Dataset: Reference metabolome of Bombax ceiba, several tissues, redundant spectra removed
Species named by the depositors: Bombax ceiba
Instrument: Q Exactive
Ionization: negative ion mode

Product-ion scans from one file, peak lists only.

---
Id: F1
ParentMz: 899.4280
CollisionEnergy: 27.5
mz: [71.013, 73.028, 83.013, 85.028, 89.023, 101.023, 113.023, 161.045, 165.018, 195.066, 515.302, 677.354, 839.407, 840.410]
rel: [612, 139, 67, 254, 154, 375, 194, 140, 99, 118, 88, 165, 1000, 235]

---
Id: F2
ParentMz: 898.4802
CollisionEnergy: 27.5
mz: [62.984, 71.012, 75.008, 78.918, 78.958, 80.964, 210.031, 279.233, 280.237, 293.212, 309.206, 311.223, 448.255, 774.157]
rel: [308, 344, 857, 464, 506, 451, 260, 738, 1000, 271, 336, 411, 286, 257]

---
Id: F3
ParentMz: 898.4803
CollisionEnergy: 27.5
mz: [62.984, 71.013, 75.008, 80.964, 89.023, 101.023, 175.024, 207.102, 221.118, 277.216, 293.212, 309.207, 397.139, 898.477]
rel: [463, 624, 1000, 647, 414, 360, 399, 416, 519, 504, 416, 433, 277, 310]

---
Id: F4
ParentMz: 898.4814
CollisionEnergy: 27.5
mz: [69.893, 71.013, 75.007, 80.964, 87.007, 115.003, 175.024, 176.027, 209.118, 211.134, 277.217, 293.211, 309.207, 311.221]
rel: [224, 421, 802, 604, 512, 646, 1000, 169, 233, 218, 363, 423, 334, 261]

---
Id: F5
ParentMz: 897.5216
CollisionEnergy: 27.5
mz: [71.013, 165.128, 197.118, 211.134, 247.206, 253.092, 291.197, 292.200, 293.212, 309.207, 310.210]
rel: [56, 56, 94, 40, 55, 167, 663, 63, 87, 1000, 95]

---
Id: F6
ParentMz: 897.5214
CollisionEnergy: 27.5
mz: [71.013, 97.028, 115.003, 165.127, 171.102, 175.024, 197.118, 253.093, 291.197, 292.201, 309.207, 310.211, 545.294]
rel: [57, 54, 50, 48, 43, 92, 118, 180, 469, 40, 1000, 103, 51]

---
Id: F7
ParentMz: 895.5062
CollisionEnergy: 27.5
mz: [101.023, 111.080, 163.112, 191.144, 197.118, 209.118, 211.133, 245.191, 253.092, 289.181, 291.197, 307.191, 309.207, 310.211]
rel: [87, 82, 88, 78, 413, 202, 82, 170, 308, 892, 422, 819, 1000, 82]

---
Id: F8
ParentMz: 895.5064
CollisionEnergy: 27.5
mz: [71.013, 111.080, 191.144, 197.118, 209.118, 211.133, 245.191, 253.093, 263.202, 289.181, 291.197, 307.192, 309.207, 310.211]
rel: [101, 131, 92, 706, 222, 90, 144, 347, 104, 765, 342, 879, 1000, 93]

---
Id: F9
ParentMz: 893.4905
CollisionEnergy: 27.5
mz: [71.013, 97.065, 101.023, 125.096, 163.112, 185.118, 191.144, 209.118, 245.191, 253.093, 289.181, 290.185, 307.191, 308.195]
rel: [78, 60, 66, 67, 84, 107, 112, 251, 206, 148, 1000, 99, 871, 60]

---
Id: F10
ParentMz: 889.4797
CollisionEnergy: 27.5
mz: [71.013, 87.008, 89.023, 101.023, 113.023, 125.023, 161.045, 171.102, 235.082, 277.217, 379.124, 397.135, 415.146, 889.484]
rel: [134, 42, 120, 109, 69, 68, 42, 1000, 54, 524, 156, 364, 81, 45]

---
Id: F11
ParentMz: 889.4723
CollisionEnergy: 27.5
mz: [116.928, 171.102, 209.118, 253.092, 289.182, 291.197, 307.191, 309.207, 310.212, 325.201, 545.297, 835.484, 853.494, 889.472]
rel: [279, 210, 152, 151, 148, 281, 506, 1000, 118, 298, 346, 356, 204, 387]

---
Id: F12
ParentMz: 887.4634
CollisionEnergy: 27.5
mz: [71.013, 87.008, 89.023, 101.023, 113.023, 116.927, 151.112, 169.123, 171.102, 211.134, 213.113, 293.212, 309.207, 887.464]
rel: [186, 46, 121, 105, 51, 47, 114, 640, 50, 53, 110, 132, 62, 1000]
